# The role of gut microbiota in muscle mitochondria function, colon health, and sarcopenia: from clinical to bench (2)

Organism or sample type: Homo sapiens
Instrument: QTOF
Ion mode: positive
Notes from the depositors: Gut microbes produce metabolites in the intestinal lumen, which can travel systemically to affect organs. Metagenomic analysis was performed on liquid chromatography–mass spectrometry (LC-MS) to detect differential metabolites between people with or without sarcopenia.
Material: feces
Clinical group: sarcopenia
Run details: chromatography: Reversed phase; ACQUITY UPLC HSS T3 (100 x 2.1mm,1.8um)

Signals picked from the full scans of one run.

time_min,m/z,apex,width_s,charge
1.71,203.139,1.9e3,6,-
1.75,157.018,7.5e3,6,1
1.75,232.003,4.6e3,5,1
1.75,217.038,2.1e3,4,-
1.75,203.059,1.5e3,4,-
1.75,101.060,2.8e3,4,-
1.79,173.129,1.8e4,3,1
1.79,195.111,6.6e3,4,1
1.79,131.118,4.8e3,4,1
1.79,114.092,3.2e3,4,-
1.80,173.165,9.3e4,3,1
1.80,86.097,6.8e3,5,1
1.80,156.139,3.3e3,4,1
1.81,103.054,6.4e3,4,-
1.81,77.039,2.0e3,4,-
1.81,107.049,1.7e3,4,-
1.82,120.081,8.2e4,3,1
1.82,166.087,6.3e4,3,1
1.82,253.155,9.1e3,3,1
1.82,131.049,2.7e3,4,-
1.82,264.054,2.0e3,4,-
1.86,160.076,9.1e3,4,1
1.86,191.118,9.0e3,4,1
1.86,148.076,2.6e3,4,-
1.87,205.097,1.2e4,4,1
1.87,162.055,7.6e3,5,1
1.87,167.056,3.9e3,3,-
1.89,197.128,1.8e3,4,-
1.89,233.149,1.6e3,5,-
1.90,244.238,1.4e3,4,-
1.90,231.084,1.4e3,4,-
1.90,203.139,1.4e3,5,-
1.90,288.123,1.5e3,3,-
1.94,258.218,4.2e3,4,1
1.95,205.133,4.4e3,4,1
1.95,138.023,3.2e3,4,-
1.95,213.008,2.7e3,5,-
1.96,100.077,1.5e6,4,1
1.96,122.058,7.0e4,4,1
1.96,297.113,4.2e4,3,1
1.96,396.180,1.3e4,3,1
1.96,273.029,1.0e4,4,1
1.96,399.155,9.6e3,3,1
1.96,199.144,9.5e3,3,1
1.96,300.087,7.9e3,3,-
1.96,119.050,7.1e3,3,-
1.96,372.097,7.1e3,3,1
1.96,168.584,6.8e3,2,2
1.96,312.077,6.5e3,3,-
1.96,82.065,5.8e3,4,1
1.96,219.112,4.3e3,6,-
1.96,372.135,3.8e3,3,1
1.96,313.084,3.4e3,3,1
1.96,280.046,1.9e3,4,-
1.96,383.177,1.8e3,4,1
1.96,160.595,1.5e3,2,-
1.97,281.135,9.5e3,3,1
1.97,214.016,4.0e3,5,1
1.97,380.203,3.1e3,3,1
1.97,182.066,3.1e3,4,1
1.97,72.081,1.9e3,5,-
1.97,284.109,1.7e3,4,1
1.97,72.045,1.6e3,4,-
1.97,273.068,1.5e3,3,-
1.98,198.044,3.9e4,5,1
1.98,201.018,2.5e3,6,-
1.99,69.516,3.0e3,5,-
2.02,231.170,2.7e3,5,1
2.03,217.105,6.0e3,3,-
2.03,214.987,2.3e3,44,-
2.04,195.122,3.0e3,3,-
2.04,160.096,1.7e3,3,-
2.05,72.938,3.0e3,42,-
2.06,220.118,2.9e3,3,-
2.07,203.175,3.8e3,4,1
2.07,242.100,1.6e3,3,-
2.08,140.002,5.8e3,116,-
2.08,155.975,4.4e3,51,-
2.09,173.961,8.8e3,45,-
2.10,114.948,6.4e3,47,-
2.11,79.021,6.3e3,19,-
2.14,98.976,4.9e4,104,-
2.15,158.997,3.3e3,61,-
2.15,157.018,3.2e3,113,-
2.15,237.160,2.2e3,3,-
2.18,231.170,1.0e4,4,1
2.19,173.165,5.0e4,3,1
2.19,156.139,7.0e3,3,1
2.19,72.081,3.3e3,5,-
2.20,174.091,1.5e3,7,-
2.23,196.144,3.0e3,4,1
2.24,322.201,2.3e3,3,1
2.25,188.067,1.9e4,3,1
2.25,245.088,8.5e3,3,1
2.25,170.056,4.4e3,3,-
2.25,267.070,4.3e3,3,-
2.25,211.108,2.9e3,4,1
2.25,131.118,1.5e3,3,-
2.27,230.043,4.9e3,3,1
2.27,343.307,2.5e3,3,1
